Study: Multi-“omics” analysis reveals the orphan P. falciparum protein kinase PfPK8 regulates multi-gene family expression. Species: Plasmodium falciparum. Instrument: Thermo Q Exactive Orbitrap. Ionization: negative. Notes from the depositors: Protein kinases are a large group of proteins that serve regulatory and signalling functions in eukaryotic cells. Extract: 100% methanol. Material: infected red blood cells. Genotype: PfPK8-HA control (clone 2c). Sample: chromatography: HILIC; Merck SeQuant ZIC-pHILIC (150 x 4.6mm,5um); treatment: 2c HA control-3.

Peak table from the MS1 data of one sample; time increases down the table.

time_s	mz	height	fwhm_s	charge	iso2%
594	1191.484	1.8e5	14	-	-
594	93.973	1.6e5	7	-	-
594	743.543	8.8e4	22	-	-
594	607.350	5.2e4	24	-	-
596	609.318	1.9e5	26	-	-
596	357.089	1.2e5	7	-	-
596	311.169	1.0e5	7	-	-
596	499.170	9.5e4	13	-	-
596	398.204	8.9e4	6	-	-
597	237.186	1.1e5	24	-	-
598	623.333	2.0e5	37	-	-
598	181.072	8.0e4	21	-	-
599	128.046	1.5e5	5	-	-
599	954.388	9.2e4	27	-	-
600	259.129	2.2e5	109	-	-
600	93.973	1.3e5	7	-	-
600	366.133	9.4e4	15	-	-
600	248.097	6.2e4	6	-	-
600	917.600	1.5e5	41	-	-
601	399.250	1.2e5	5	-	-
601	441.167	5.0e4	7	-	-
602	143.035	5.4e4	15	-	-
603	238.069	1.7e5	11	-	-
603	718.529	5.1e4	21	-	-
606	112.995	8.6e4	7	-	-
606	308.124	5.6e4	18	-	-
607	93.973	1.3e5	10	-	-
607	136.040	5.4e4	18	-	-
608	498.175	1.5e5	29	-	-
608	114.056	1.4e5	8	-	-
608	364.819	1.2e5	16	-	-
608	152.018	9.0e4	5	-	-
608	136.029	8.0e4	10	-	-
608	117.056	5.3e4	18	-	-
609	103.999	8.5e4	19	-	-
610	135.020	1.2e5	7	-	-
610	327.167	5.2e4	11	-	-
610	495.250	5.0e4	8	-	-
611	164.035	2.2e5	69	-	-
611	547.733	2.0e5	21	2	-
611	471.176	1.1e5	10	-	-
612	499.170	1.2e5	4	-	-
612	193.051	9.6e4	9	-	-
613	1189.987	1.1e5	8	-	-
614	742.539	1.9e5	18	-	-
614	301.088	1.5e5	16	-	-
614	185.082	5.7e4	14	-	-
615	91.040	1.6e5	10	-	-
615	223.798	5.8e4	7	-	-
616	94.980	1.7e5	8	-	-
616	365.153	1.1e5	7	-	-
616	99.045	9.7e4	5	-	-
616	112.977	9.3e4	6	-	-
616	176.002	8.7e4	4	-	-
617	132.868	1.0e5	6	-	-
618	126.020	2.0e5	15	-	-
618	226.164	1.0e5	8	-	-
618	145.051	6.4e4	7	-	-
620	479.185	1.1e5	13	-	-
620	105.936	1.1e5	10	-	-
621	101.061	1.6e5	6	-	-
622	238.120	3.2e5	4	-	-
624	1192.490	8.5e4	7	-	-
625	475.117	4.0e5	13	-	-
626	1190.487	4.2e5	17	-	-
626	143.082	1.7e5	5	-	-
626	1189.990	1.6e5	9	1	-
626	112.977	9.4e4	8	-	-
626	226.083	8.3e4	11	-	-
628	237.151	2.7e5	11	-	-
628	136.007	3.0e5	9	-	-
630	384.144	2.0e5	9	-	-
631	239.077	1.7e5	8	-	-
631	118.798	7.3e4	15	-	-
632	93.973	3.2e5	18	-	-
632	441.166	2.7e5	17	-	-
632	239.056	2.4e5	10	-	-
633	106.981	1.0e5	19	-	-
635	417.199	3.0e5	12	-	-
636	127.897	7.6e4	6	-	-
637	125.900	3.1e5	98	-	-
637	1191.487	2.6e5	31	-	-
637	239.113	1.8e5	6	-	-
638	123.902	4.4e5	105	-	-
638	129.092	1.4e5	100	-	-
638	241.090	1.4e5	21	-	-
638	173.045	9.2e4	8	-	-
640	203.067	1.2e5	9	-	-
640	112.975	7.2e4	6	-	-
641	609.317	1.3e5	13	-	-
642	237.123	5.2e5	7	-	-
642	473.208	2.5e5	16	1	-
642	623.333	1.6e5	13	1	-
642	419.171	8.4e4	13	-	-
642	637.349	7.4e4	12	-	-
642	223.798	5.3e4	12	-	-
643	735.271	2.8e5	12	1	16
643	112.993	1.7e5	12	-	-
643	105.936	9.6e4	43	-	-
643	692.431	6.2e4	10	-	-
643	257.239	5.2e4	12	-	-
644	513.146	2.0e5	10	-	-
644	219.175	7.6e4	102	-	-
644	352.064	5.3e4	11	-	-
644	610.321	5.2e4	6	-	-
645	373.172	1.0e5	12	-	-
645	395.124	9.2e4	10	-	-
645	711.306	7.5e4	8	-	-
645	91.022	7.0e4	97	-	-
645	611.272	6.8e4	9	-	-
645	213.078	5.1e4	38	-	-
646	448.179	2.4e5	14	-	-
646	471.177	2.4e5	13	1	-
646	275.047	1.3e5	11	-	-
646	607.350	7.1e4	14	-	-
646	495.250	6.0e4	8	-	-
646	119.050	5.8e4	96	-	-
647	497.228	3.5e5	11	1	-
647	112.994	1.6e5	7	-	-
647	554.250	1.0e5	11	-	-
647	112.979	1.0e5	11	-	-
647	658.264	1.0e5	8	1	-
647	112.975	7.8e4	7	-	-
647	143.071	6.9e4	101	-	-
647	512.203	6.6e4	11	-	-
647	185.082	5.9e4	31	-	-
647	718.532	5.9e4	65	-	-
647	743.271	5.9e4	7	-	-
647	214.145	5.6e4	100	-	-
648	113.036	2.1e5	17	-	-
648	505.172	2.0e5	10	1	-
648	570.245	7.9e4	7	-	-
648	513.208	7.9e4	12	-	-
648	563.214	5.4e4	6	-	-
649	527.153	6.0e4	6	-	-
650	620.272	5.0e5	14	1	11
650	452.332	4.2e5	78	-	-
650	213.161	1.8e5	86	-	-
650	330.167	1.6e5	14	-	-
651	420.164	1.7e5	14	1	-
651	746.562	6.5e4	70	-	-
651	382.225	5.3e4	17	-	-
652	99.045	6.1e4	100	-	-
652	201.113	5.1e4	85	-	-
653	316.151	4.3e5	17	1	-
653	399.250	2.1e5	77	1	-
653	187.098	1.6e5	55	-	-
653	279.099	1.5e5	19	1	-
653	226.165	1.3e5	83	-	-
653	274.104	1.0e5	14	-	-
653	103.015	9.2e4	107	-	-
653	241.217	7.6e4	106	-	-
653	289.056	7.5e4	12	-	-
653	364.163	5.8e4	16	-	-
654	741.497	2.3e5	64	-	-
654	241.156	2.1e5	78	-	-
654	130.077	1.8e5	16	-	-
654	281.112	7.2e4	14	-	-
654	642.254	6.0e4	14	-	-
654	228.099	5.8e4	24	-	-
655	144.067	2.0e5	199	-	-
655	130.101	1.2e5	8	-	-
655	760.513	5.8e4	62	-	-
655	820.570	5.5e4	49	-	-
656	438.236	3.9e5	20	-	-
656	404.155	3.2e5	15	1	-
656	190.583	2.3e5	16	2	-
656	122.976	5.6e4	56	-	-
656	544.289	5.6e4	14	-	-
656	873.671	5.2e4	24	-	-
657	219.099	1.8e5	31	-	-
657	132.868	1.0e5	17	-	-
657	212.835	7.3e4	12	-	-
657	214.833	6.6e4	36	-	-
657	223.798	6.2e4	6	-	-
657	875.684	5.4e4	38	-	-
657	765.354	5.4e4	12	1	-
658	112.977	1.3e5	8	-	-
659	439.239	8.9e4	19	-	-
659	382.121	6.7e4	13	-	-
659	211.145	5.2e4	88	-	-
659	426.136	5.1e4	19	-	-
660	420.129	7.0e4	13	-	-
661	218.080	5.4e4	15	-	-
662	112.993	1.2e5	14	-	-
662	185.105	6.5e4	29	-	-
662	389.168	5.4e4	22	-	-
663	159.077	2.5e5	14	1	-
664	437.168	5.2e5	18	1	-
664	115.004	5.4e4	34	-	-
665	679.503	8.3e4	78	-	-
665	152.996	8.3e4	22	-	-
666	96.970	1.6e5	42	-	-
668	227.104	1.7e5	16	-	-
669	267.096	6.5e4	16	-	-
670	785.152	9.0e4	15	-	-
670	396.186	8.3e4	26	-	-
672	570.243	6.3e4	18	1	-
673	189.088	3.4e5	16	1	-
673	296.136	2.8e5	14	1	-
